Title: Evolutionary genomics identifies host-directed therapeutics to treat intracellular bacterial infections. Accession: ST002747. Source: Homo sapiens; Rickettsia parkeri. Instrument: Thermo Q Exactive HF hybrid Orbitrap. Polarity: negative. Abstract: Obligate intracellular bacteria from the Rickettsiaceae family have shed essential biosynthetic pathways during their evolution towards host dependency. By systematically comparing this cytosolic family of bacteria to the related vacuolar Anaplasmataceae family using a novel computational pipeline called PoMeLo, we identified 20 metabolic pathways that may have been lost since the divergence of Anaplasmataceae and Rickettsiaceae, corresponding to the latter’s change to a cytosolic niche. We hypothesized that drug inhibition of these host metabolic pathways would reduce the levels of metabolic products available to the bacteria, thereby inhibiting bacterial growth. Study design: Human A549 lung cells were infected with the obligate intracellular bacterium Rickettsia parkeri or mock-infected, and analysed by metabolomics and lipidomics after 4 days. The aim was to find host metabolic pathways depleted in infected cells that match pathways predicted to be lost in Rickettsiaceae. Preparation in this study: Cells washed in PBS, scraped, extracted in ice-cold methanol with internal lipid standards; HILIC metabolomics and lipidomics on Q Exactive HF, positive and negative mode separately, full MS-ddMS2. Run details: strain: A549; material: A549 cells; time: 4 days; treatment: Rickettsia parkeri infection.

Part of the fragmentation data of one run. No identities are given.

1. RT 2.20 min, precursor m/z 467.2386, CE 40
mz: 427.1611; rel: 343
mz: 385.2372; rel: 1000
mz: 303.2324; rel: 845
mz: 301.8065; rel: 644
mz: 301.7724; rel: 411
mz: 149.8660; rel: 338
mz: 141.0163; rel: 599
mz: 59.0127; rel: 664
mz: 50.9156; rel: 317

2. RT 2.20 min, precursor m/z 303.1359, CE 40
mz: 289.8410; rel: 61
mz: 259.2434; rel: 1000
mz: 245.3030; rel: 70
mz: 231.2108; rel: 76
mz: 205.1950; rel: 188
mz: 192.0725; rel: 59
mz: 147.8081; rel: 51
mz: 85.0606; rel: 60
mz: 59.0126; rel: 656

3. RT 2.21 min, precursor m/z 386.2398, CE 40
mz: 304.2364; rel: 1000
mz: 301.7913; rel: 409
mz: 276.8874; rel: 264
mz: 79.9576; rel: 274
mz: 59.0126; rel: 312

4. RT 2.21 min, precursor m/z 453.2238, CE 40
mz: 350.1781; rel: 794
mz: 301.8030; rel: 1000
mz: 223.8207; rel: 722
mz: 78.9330; rel: 815

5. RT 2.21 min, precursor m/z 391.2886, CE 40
mz: 331.2649; rel: 23
mz: 301.8109; rel: 24
mz: 301.7773; rel: 35
mz: 122.1153; rel: 15
mz: 59.0125; rel: 1000

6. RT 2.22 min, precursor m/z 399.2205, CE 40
mz: 303.2343; rel: 1000
mz: 301.7973; rel: 994
mz: 273.8725; rel: 730
mz: 111.8155; rel: 609
mz: 111.6001; rel: 689
mz: 86.7248; rel: 622
mz: 60.8630; rel: 555
mz: 60.6186; rel: 530
mz: 50.5423; rel: 592

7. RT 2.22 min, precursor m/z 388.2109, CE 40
mz: 301.7783; rel: 121
mz: 291.3501; rel: 74
mz: 114.0539; rel: 69
mz: 61.9870; rel: 1000
mz: 59.0128; rel: 110

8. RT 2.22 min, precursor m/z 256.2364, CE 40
mz: 256.2362; rel: 1000
mz: 221.3439; rel: 44
mz: 93.9169; rel: 42
mz: 76.9461; rel: 54
mz: 68.5096; rel: 42

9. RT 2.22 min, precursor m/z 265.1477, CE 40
mz: 265.1480; rel: 910
mz: 190.9714; rel: 43
mz: 96.9590; rel: 1000
mz: 53.0761; rel: 42

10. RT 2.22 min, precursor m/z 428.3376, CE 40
mz: 301.7890; rel: 353
mz: 173.0056; rel: 268
mz: 87.8718; rel: 278
mz: 70.0910; rel: 251
mz: 63.0811; rel: 249
mz: 59.0127; rel: 1000

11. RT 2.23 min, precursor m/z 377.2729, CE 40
mz: 301.7887; rel: 1000
mz: 299.1583; rel: 590
mz: 166.7952; rel: 623
mz: 163.0655; rel: 644

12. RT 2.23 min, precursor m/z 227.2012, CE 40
mz: 227.2011; rel: 1000
mz: 201.3047; rel: 31
mz: 83.5352; rel: 30
mz: 76.6562; rel: 28
mz: 60.5932; rel: 25
mz: 57.0332; rel: 32
mz: 56.2377; rel: 29

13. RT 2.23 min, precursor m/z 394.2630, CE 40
mz: 242.7704; rel: 224
mz: 120.8959; rel: 175
mz: 78.9526; rel: 164
mz: 61.9872; rel: 1000

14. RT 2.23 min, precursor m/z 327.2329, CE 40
mz: 327.2343; rel: 735
mz: 301.7764; rel: 1000
mz: 283.2429; rel: 621
mz: 201.0429; rel: 420
mz: 66.9990; rel: 426

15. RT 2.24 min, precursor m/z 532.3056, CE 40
mz: 344.8337; rel: 298
mz: 307.2643; rel: 1000
mz: 301.8022; rel: 365
mz: 193.8251; rel: 228
mz: 76.0971; rel: 243

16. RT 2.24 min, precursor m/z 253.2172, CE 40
mz: 253.2172; rel: 1000
mz: 227.2805; rel: 8

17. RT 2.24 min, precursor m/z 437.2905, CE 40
mz: 301.7975; rel: 194
mz: 247.1445; rel: 109
mz: 176.0969; rel: 96
mz: 74.9855; rel: 124
mz: 59.0126; rel: 1000

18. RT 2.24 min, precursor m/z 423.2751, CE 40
mz: 362.9922; rel: 625
mz: 301.7975; rel: 1000
mz: 247.7365; rel: 551
mz: 130.1031; rel: 643

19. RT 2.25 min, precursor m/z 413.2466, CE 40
mz: 328.0038; rel: 755
mz: 301.7968; rel: 953
mz: 218.9939; rel: 814
mz: 196.9436; rel: 840
mz: 195.0788; rel: 703
mz: 174.0737; rel: 787
mz: 130.1617; rel: 834
mz: 113.9446; rel: 768
mz: 83.0494; rel: 770
mz: 59.0126; rel: 1000

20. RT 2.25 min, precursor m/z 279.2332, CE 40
mz: 279.2332; rel: 1000
mz: 151.7207; rel: 54

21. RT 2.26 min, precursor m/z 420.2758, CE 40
mz: 301.7940; rel: 1000
mz: 232.9353; rel: 701
mz: 200.1322; rel: 687
mz: 51.0651; rel: 610

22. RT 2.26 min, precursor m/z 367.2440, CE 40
mz: 301.7744; rel: 979
mz: 214.9770; rel: 868
mz: 87.8925; rel: 1000
mz: 68.0101; rel: 857

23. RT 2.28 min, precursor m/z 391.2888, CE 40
mz: 381.7310; rel: 17
mz: 373.8577; rel: 20
mz: 331.2698; rel: 29
mz: 301.8028; rel: 33
mz: 59.0125; rel: 1000

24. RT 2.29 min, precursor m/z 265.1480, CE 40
mz: 265.1483; rel: 924
mz: 235.6942; rel: 69
mz: 110.7040; rel: 55
mz: 107.9436; rel: 51
mz: 96.9587; rel: 1000
mz: 78.2376; rel: 51
mz: 73.2874; rel: 54

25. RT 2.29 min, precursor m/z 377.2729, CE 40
mz: 301.8080; rel: 1000
mz: 301.7716; rel: 878
mz: 187.9491; rel: 498
mz: 129.0889; rel: 423
mz: 106.9585; rel: 411

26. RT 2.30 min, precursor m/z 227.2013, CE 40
mz: 227.2012; rel: 1000
mz: 196.6079; rel: 35
mz: 100.1113; rel: 36
mz: 96.6420; rel: 30
mz: 90.4817; rel: 31
mz: 79.4459; rel: 33

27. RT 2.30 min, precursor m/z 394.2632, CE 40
mz: 301.7994; rel: 333
mz: 201.9771; rel: 263
mz: 149.9371; rel: 264
mz: 87.9954; rel: 243
mz: 61.9872; rel: 1000

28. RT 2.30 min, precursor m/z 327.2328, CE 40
mz: 327.2336; rel: 700
mz: 301.7900; rel: 1000
mz: 143.8504; rel: 479
mz: 83.0628; rel: 490
mz: 75.0087; rel: 492
mz: 54.9238; rel: 533

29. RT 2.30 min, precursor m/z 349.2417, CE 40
mz: 349.2418; rel: 1000
mz: 301.7722; rel: 86
mz: 166.2168; rel: 65
mz: 139.9033; rel: 67
mz: 112.1213; rel: 68
mz: 96.9591; rel: 674
mz: 67.9059; rel: 63

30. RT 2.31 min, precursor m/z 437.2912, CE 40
mz: 374.4116; rel: 135
mz: 333.1909; rel: 129
mz: 301.8002; rel: 260
mz: 155.1992; rel: 116
mz: 102.1080; rel: 114
mz: 99.8999; rel: 126
mz: 59.0125; rel: 1000

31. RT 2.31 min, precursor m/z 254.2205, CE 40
mz: 254.2205; rel: 1000
mz: 199.5094; rel: 58
mz: 199.4048; rel: 53
mz: 116.6661; rel: 53
mz: 115.3303; rel: 52
mz: 106.3960; rel: 62
mz: 92.4455; rel: 58
mz: 88.6225; rel: 52
mz: 78.3834; rel: 60
mz: 52.9488; rel: 45

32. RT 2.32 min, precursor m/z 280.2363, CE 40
mz: 280.2365; rel: 1000
mz: 247.7569; rel: 46
mz: 182.5320; rel: 43
mz: 117.8033; rel: 35
mz: 92.4094; rel: 41
mz: 83.5521; rel: 43
mz: 58.5343; rel: 45

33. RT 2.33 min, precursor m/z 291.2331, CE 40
mz: 291.2338; rel: 1000
mz: 223.0000; rel: 59
mz: 221.9345; rel: 75
mz: 127.0002; rel: 90
mz: 59.0127; rel: 150

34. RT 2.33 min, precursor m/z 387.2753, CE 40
mz: 355.0244; rel: 267
mz: 301.8034; rel: 532
mz: 301.7692; rel: 294
mz: 141.0154; rel: 297
mz: 59.0126; rel: 1000

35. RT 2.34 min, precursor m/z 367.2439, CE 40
mz: 283.8499; rel: 824
mz: 202.9873; rel: 1000
mz: 92.9447; rel: 741
mz: 91.8680; rel: 810
mz: 59.0125; rel: 906
mz: 55.0275; rel: 737

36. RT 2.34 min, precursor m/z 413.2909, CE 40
mz: 301.7786; rel: 313
mz: 249.2524; rel: 198
mz: 227.7388; rel: 228
mz: 59.0125; rel: 1000

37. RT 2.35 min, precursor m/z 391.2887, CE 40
mz: 331.2667; rel: 30
mz: 301.7919; rel: 28
mz: 301.3189; rel: 16
mz: 269.3274; rel: 19
mz: 257.2175; rel: 19
mz: 59.0125; rel: 1000

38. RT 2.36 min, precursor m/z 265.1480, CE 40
mz: 265.1477; rel: 910
mz: 169.3430; rel: 53
mz: 134.8700; rel: 49
mz: 96.9589; rel: 1000

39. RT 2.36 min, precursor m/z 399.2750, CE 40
mz: 301.7910; rel: 1000
mz: 285.1371; rel: 587
mz: 169.1907; rel: 516
mz: 57.0142; rel: 492

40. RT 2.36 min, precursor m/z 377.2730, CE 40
mz: 301.7832; rel: 1000
mz: 221.9884; rel: 654
mz: 211.4916; rel: 630
mz: 156.9826; rel: 521
mz: 148.6171; rel: 609
mz: 118.3226; rel: 525
mz: 50.8108; rel: 520

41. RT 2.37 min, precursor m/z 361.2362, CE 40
mz: 301.7911; rel: 219
mz: 279.2331; rel: 1000
mz: 194.9354; rel: 124
mz: 59.0126; rel: 378
mz: 59.0096; rel: 128

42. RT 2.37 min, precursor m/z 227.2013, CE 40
mz: 227.2013; rel: 1000
mz: 133.0179; rel: 36
mz: 57.0334; rel: 45
mz: 54.9051; rel: 38

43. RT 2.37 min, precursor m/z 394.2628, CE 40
mz: 352.2281; rel: 169
mz: 301.7983; rel: 349
mz: 289.2980; rel: 199
mz: 202.1736; rel: 177
mz: 131.8627; rel: 142
mz: 115.9537; rel: 151
mz: 109.1320; rel: 153
mz: 96.0988; rel: 173
mz: 63.9406; rel: 138
mz: 61.9871; rel: 1000

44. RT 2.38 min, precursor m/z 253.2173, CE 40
mz: 253.2173; rel: 1000
mz: 172.8816; rel: 10

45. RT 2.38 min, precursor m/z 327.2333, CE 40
mz: 327.2315; rel: 1000
mz: 189.8967; rel: 642
mz: 117.8967; rel: 562

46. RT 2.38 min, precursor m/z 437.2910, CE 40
mz: 301.7991; rel: 206
mz: 224.2663; rel: 141
mz: 59.0124; rel: 1000

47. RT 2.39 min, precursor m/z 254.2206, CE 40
mz: 254.2208; rel: 1000
mz: 195.4013; rel: 70
mz: 95.0606; rel: 54

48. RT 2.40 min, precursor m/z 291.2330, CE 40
mz: 291.2334; rel: 1000
mz: 114.5743; rel: 46
mz: 59.0127; rel: 113
mz: 55.2926; rel: 37

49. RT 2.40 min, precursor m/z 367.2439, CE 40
mz: 301.7947; rel: 1000
mz: 231.0981; rel: 468
mz: 202.9868; rel: 561
mz: 164.1022; rel: 442
mz: 158.0422; rel: 523
mz: 99.8576; rel: 483
mz: 86.9407; rel: 443
mz: 57.0777; rel: 556

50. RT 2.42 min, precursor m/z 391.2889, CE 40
mz: 353.0596; rel: 16
mz: 331.2712; rel: 17
mz: 301.7937; rel: 33
mz: 240.9334; rel: 16
mz: 65.8972; rel: 19
mz: 59.0125; rel: 1000
mz: 50.0470; rel: 14

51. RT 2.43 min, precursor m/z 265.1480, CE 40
mz: 265.1478; rel: 944
mz: 202.1986; rel: 57
mz: 165.8100; rel: 60
mz: 96.9589; rel: 1000

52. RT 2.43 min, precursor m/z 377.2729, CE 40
mz: 301.7978; rel: 1000
mz: 117.5101; rel: 723
mz: 114.6405; rel: 577
mz: 100.5358; rel: 603
mz: 77.6322; rel: 598
mz: 62.3990; rel: 561

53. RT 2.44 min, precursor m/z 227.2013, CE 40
mz: 227.2010; rel: 1000
mz: 144.1599; rel: 50

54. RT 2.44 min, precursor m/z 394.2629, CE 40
mz: 329.7374; rel: 204
mz: 301.7982; rel: 423
mz: 75.9244; rel: 175
mz: 61.9871; rel: 1000

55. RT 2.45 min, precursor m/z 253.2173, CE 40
mz: 253.2173; rel: 1000
mz: 156.0760; rel: 14

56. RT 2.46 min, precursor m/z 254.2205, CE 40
mz: 254.2206; rel: 1000
mz: 140.0295; rel: 67
mz: 64.0639; rel: 64
mz: 61.0290; rel: 61
mz: 56.8951; rel: 57

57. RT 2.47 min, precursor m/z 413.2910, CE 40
mz: 198.6305; rel: 220
mz: 99.2703; rel: 191
mz: 59.0124; rel: 1000
mz: 52.3824; rel: 200
mz: 52.3566; rel: 205
mz: 51.4809; rel: 211

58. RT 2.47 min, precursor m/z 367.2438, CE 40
mz: 301.8094; rel: 829
mz: 202.9866; rel: 1000
mz: 75.8975; rel: 688
mz: 59.0128; rel: 765
mz: 58.9841; rel: 640

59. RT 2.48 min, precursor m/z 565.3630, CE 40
mz: 508.3419; rel: 1000
mz: 301.7903; rel: 767
mz: 283.2656; rel: 493
mz: 277.7004; rel: 463
mz: 96.9354; rel: 414

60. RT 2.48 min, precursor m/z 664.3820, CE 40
mz: 301.8042; rel: 427
mz: 141.0156; rel: 625
mz: 85.9312; rel: 148
mz: 59.0126; rel: 1000
mz: 52.9758; rel: 116
